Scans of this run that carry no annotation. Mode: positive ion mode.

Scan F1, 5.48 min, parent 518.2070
strong (>30%): 150.090 218.081 297.144
medium (5-30%): 77.038 110.055 119.050 135.069 158.073 159.118 172.072 173.056 181.104 185.129 186.225 187.225 191.995 195.047 209.134 237.124 249.098 265.089 279.103 346.100 382.164 387.126 396.175 410.165 428.179 457.131
weak (<5%): 212.095 252.112 386.344

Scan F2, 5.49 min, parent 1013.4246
strong (>30%): 297.145 518.214
medium (5-30%): 150.092 253.155 323.125 341.135 474.223 519.217
weak (<5%): 139.035 172.071 235.147 430.213 446.212 475.226 518.153 534.172

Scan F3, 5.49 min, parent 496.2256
strong (>30%): 196.096 227.106 283.132 460.212 478.222 496.232
medium (5-30%): 150.091 159.117 171.116 199.111 201.127 203.107 237.128 245.117 255.138 265.121 278.102 301.143 432.216 434.232 450.227
weak (<5%): 211.149 217.123 222.076 239.144 241.122 257.154 436.211

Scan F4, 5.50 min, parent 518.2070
strong (>30%): 150.091 297.148
medium (5-30%): 43.018 91.053 106.075 118.026 119.088 136.920 143.141 166.059 172.071 185.047 185.094 185.136 186.220 191.066 195.071 197.010 200.050 205.084 211.109 217.120 222.075 223.096 231.070 235.101 237.124 240.113 243.096 279.124 339.101 374.130 458.188
weak (<5%): 56.969 183.119

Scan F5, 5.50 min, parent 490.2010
strong (>30%): 213.103 440.172
medium (5-30%): 472.197
weak (<5%): 228.076

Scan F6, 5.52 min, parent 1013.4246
strong (>30%): 297.146 518.214
medium (5-30%): 253.156 323.124 341.136 474.224 518.151 519.214
weak (<5%): 172.073 456.196

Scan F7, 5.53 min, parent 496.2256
strong (>30%): 196.096 227.106 283.132 460.212 478.221 496.232
medium (5-30%): 150.090 159.117 199.112 203.107 222.076 237.127 239.142 245.117 255.138 257.154 265.121 278.102 301.145 432.216 434.231 450.227
weak (<5%): 201.126 211.146 217.124 340.152 414.205 452.245 479.224

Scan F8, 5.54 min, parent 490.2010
strong (>30%): 185.107 213.102
medium (5-30%): 228.076
weak (<5%): 168.080

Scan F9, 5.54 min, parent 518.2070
strong (>30%): 297.146 518.215
medium (5-30%): 253.155 323.126 341.134 474.226

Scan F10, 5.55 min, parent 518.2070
strong (>30%): 150.090 297.145
medium (5-30%): 72.079 105.070 107.049 119.050 119.084 121.100 131.090 132.056 159.118 172.075 176.038 183.115 191.068 200.056 207.032 213.102 223.112 226.220 255.130 276.130 310.064 323.123 419.145
weak (<5%): 194.106 212.090 297.812

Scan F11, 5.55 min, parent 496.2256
strong (>30%): 196.096 283.132 460.210 478.222
medium (5-30%): 150.091 159.116 199.113 201.128 211.148 222.076 227.106 237.126 239.143 245.117 255.137 265.123 301.144 432.217 434.232 450.226 496.233
weak (<5%): 203.106 217.123 257.152 278.103 358.166 461.216

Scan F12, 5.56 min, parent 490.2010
strong (>30%): 213.102 440.171
medium (5-30%): 472.197
weak (<5%): 441.173

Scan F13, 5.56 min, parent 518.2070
strong (>30%): 297.146
medium (5-30%): 253.156 298.147 323.127 341.135 474.224 518.212

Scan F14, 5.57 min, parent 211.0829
strong (>30%): 211.086
medium (5-30%): 167.060 169.075 193.076
weak (<5%): 43.018

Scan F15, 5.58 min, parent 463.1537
strong (>30%): 183.091 191.081 446.158
medium (5-30%): 147.056 173.070 186.078 188.068 197.073 199.086 211.085 213.103 227.079 229.093 256.085 357.132 383.151 401.162 421.711 422.145 427.139 433.164 445.153
weak (<5%): 185.108 192.084 228.090 257.094 261.083 330.116 381.124 401.128 409.130

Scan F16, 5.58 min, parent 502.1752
strong (>30%): 295.129
medium (5-30%): 186.064 260.083 321.106 325.114 396.103 434.172
weak (<5%): 296.127 300.133 378.135 404.147

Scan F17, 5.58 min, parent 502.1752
strong (>30%): 91.054 186.066 187.074 295.129
medium (5-30%): 107.088 132.054 137.061 150.089 169.034 171.095 186.158 201.049 201.088 202.016 213.076 213.103 216.055 227.106 233.060 277.118 299.126 299.158
weak (<5%): 138.062 295.234

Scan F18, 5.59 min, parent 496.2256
strong (>30%): 196.097 227.107 283.131 301.143 460.211 478.221 496.232
medium (5-30%): 150.091 159.117 177.091 199.113 201.127 203.107 211.148 217.123 237.127 239.141 241.122 245.117 255.138 257.153 265.122 278.104 358.163 432.218 434.232 450.226
weak (<5%): 171.116 173.130 183.119 222.074 229.160 260.093 304.112 414.208 452.245

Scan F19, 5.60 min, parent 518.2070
strong (>30%): 297.146 518.214
medium (5-30%): 253.155 323.127 341.135 474.223
weak (<5%): 150.090 218.080 235.145

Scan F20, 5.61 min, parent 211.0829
strong (>30%): 169.076 193.076 211.086
medium (5-30%): 167.061
weak (<5%): 115.055

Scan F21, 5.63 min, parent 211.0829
strong (>30%): 193.077 211.086
medium (5-30%): 43.018 167.059 169.077
weak (<5%): 155.090 170.078 193.049

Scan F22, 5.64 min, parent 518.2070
strong (>30%): 87.042 107.085 131.083 150.091 159.114 163.040 172.071 186.221 297.140
medium (5-30%): 59.049 135.065 144.092 147.044 160.051 200.065 204.094 205.082 218.074 219.109 223.082 244.024 286.032 289.142 306.167 340.140 393.062 413.181
weak (<5%): 433.769

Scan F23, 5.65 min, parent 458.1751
strong (>30%): 213.102
medium (5-30%): 185.107 228.076

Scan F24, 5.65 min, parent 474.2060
strong (>30%): 227.117
medium (5-30%): 199.123 213.102 230.093 456.203
weak (<5%): 428.205 438.192

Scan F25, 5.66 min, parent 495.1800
strong (>30%): 191.081 427.138 459.166 460.173 495.187
medium (5-30%): 150.091 159.118 186.079 196.096 227.106 241.096 255.074 269.091 270.100 271.107 273.086 283.131 287.103 340.153 409.129 434.233 441.156 477.175 478.222
weak (<5%): 189.066 199.113 211.145 239.142 245.115 257.152 301.143 383.112 413.159 461.170 477.207 478.177

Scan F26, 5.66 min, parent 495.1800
strong (>30%): 186.079 191.081 241.097 270.099 409.129
medium (5-30%): 150.091 159.117 173.070 189.065 196.096 199.087 199.111 227.106 245.116 255.075 271.108 287.102 381.134 383.111 427.140 460.172 477.176
weak (<5%): 107.049 182.083 186.054 209.070 210.078 211.147 238.073 262.095 269.092 275.103 283.129 410.130 413.160 459.159

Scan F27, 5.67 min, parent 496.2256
strong (>30%): 159.117 196.097 227.106 283.133 434.232 460.211 478.222
medium (5-30%): 107.049 150.091 183.116 191.081 192.085 199.112 201.127 211.147 237.126 239.143 245.117 255.137 257.153 265.123 301.144 340.154 358.164 432.217 452.241 460.169 461.176 496.233
weak (<5%): 203.106 234.112 306.132 312.160 390.241 428.141 478.178

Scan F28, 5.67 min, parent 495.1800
strong (>30%): 186.078 191.081 241.096 427.139 459.167 460.174 495.187
medium (5-30%): 150.091 173.070 196.096 227.106 269.092 270.100 271.108 273.087 283.133 287.102 340.153 409.128 434.230 441.154 477.175 477.208 478.221
weak (<5%): 159.116 189.065 199.086 211.149 239.143 255.076 383.116 413.160 415.140 428.144 452.239

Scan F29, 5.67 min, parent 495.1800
strong (>30%): 186.079 191.081 241.097 270.099 409.129
medium (5-30%): 107.049 150.091 159.117 173.071 189.065 196.097 199.086 199.112 211.150 227.106 243.111 244.104 255.075 271.106 283.134 287.103 381.134 383.112 427.139 460.174 477.175
weak (<5%): 120.045 181.077 192.085 222.075 237.129 241.063 245.117 262.093 353.140 459.165

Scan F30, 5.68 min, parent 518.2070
strong (>30%): 253.156 297.146 518.214
medium (5-30%): 172.073 218.077 341.136 474.225
weak (<5%): 323.123

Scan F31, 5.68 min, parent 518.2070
strong (>30%): 145.061 150.091 159.114 165.054
medium (5-30%): 43.018 81.020 91.053 109.062 172.075 178.999 181.063 186.210 207.017 211.148 213.103 226.028 226.980 227.107 241.122 248.057 253.140 253.162 263.185 275.131 279.136 290.097 294.084 294.108 295.137 296.133 297.143 356.151 429.398 448.205
weak (<5%): 219.107 226.100

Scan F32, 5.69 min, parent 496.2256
strong (>30%): 159.116 196.096 283.132 358.164 434.232 460.211 478.222
medium (5-30%): 107.049 150.091 183.117 191.081 199.112 201.127 203.105 211.148 222.076 227.106 237.126 239.142 245.117 255.136 257.153 265.122 301.144 306.133 312.159 340.154 428.143 432.216 452.243 460.169 461.176 496.233
weak (<5%): 248.127 278.101 450.228

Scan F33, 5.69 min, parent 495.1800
strong (>30%): 191.081 196.096 241.096 427.139 459.166 460.172 495.187
medium (5-30%): 150.091 159.115 186.078 211.148 227.106 239.142 243.100 255.077 265.122 269.089 270.099 271.107 273.087 283.134 287.102 300.131 358.166 383.113 409.128 434.232 441.156 449.213 460.208 477.175 477.208 478.221
weak (<5%): 151.095 222.077 245.113

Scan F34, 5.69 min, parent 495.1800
strong (>30%): 150.091 186.078 191.081 196.096 241.096 270.099 409.129
medium (5-30%): 107.049 120.044 159.117 173.071 199.085 199.112 201.126 209.071 211.149 222.076 227.106 238.074 243.103 244.106 245.116 255.079 255.137 271.110 283.133 287.102 300.131 381.134 383.113 427.138 460.173 477.176
weak (<5%): 165.054 176.071 237.126

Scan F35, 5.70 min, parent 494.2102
strong (>30%): 150.091 196.096 243.101 299.127 476.205 494.215
medium (5-30%): 191.082 227.104 253.123 396.180 448.211 459.166 460.174 477.173
weak (<5%): 161.059 186.078 217.122 232.094 244.105 245.119 260.091 269.094 281.119 300.132 409.128 427.138 477.206

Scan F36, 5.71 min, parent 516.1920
strong (>30%): 295.129
medium (5-30%): 321.108 339.119 516.197

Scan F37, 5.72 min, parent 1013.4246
strong (>30%): 253.156 297.145 474.226 518.211
medium (5-30%): 139.035 219.077 295.123 296.129 321.112 323.124 341.134 475.226 519.214
weak (<5%): 274.107 456.220 457.205 474.352 505.173 518.332 522.423

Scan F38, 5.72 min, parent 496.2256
strong (>30%): 150.091 159.117 196.097 227.106 283.133 434.233 460.211 478.222 496.233
medium (5-30%): 107.049 183.117 191.080 199.111 201.127 203.107 211.149 222.076 237.128 239.142 245.116 255.139 257.155 265.123 276.125 278.103 301.144 312.159 340.153 358.164 428.141 432.215 450.223 452.239
weak (<5%): 217.122 414.205 461.175

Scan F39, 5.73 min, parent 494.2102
strong (>30%): 150.091 196.096 243.101 299.127 448.211 476.206 494.216
medium (5-30%): 191.081 227.106 260.091 271.133 278.103 396.178
weak (<5%): 175.076 197.100 199.111 204.101 222.073 253.121 255.138 281.115 459.165 460.170 477.208

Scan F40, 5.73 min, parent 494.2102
strong (>30%): 150.091 243.101 299.127
medium (5-30%): 175.075 196.096 199.112 215.106 222.077 232.096 253.122 281.117
weak (<5%): 165.054 271.133 396.178

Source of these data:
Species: Penicillium atrosanguineum
Instrument: 6545 Q-TOF LC/MS
Preparation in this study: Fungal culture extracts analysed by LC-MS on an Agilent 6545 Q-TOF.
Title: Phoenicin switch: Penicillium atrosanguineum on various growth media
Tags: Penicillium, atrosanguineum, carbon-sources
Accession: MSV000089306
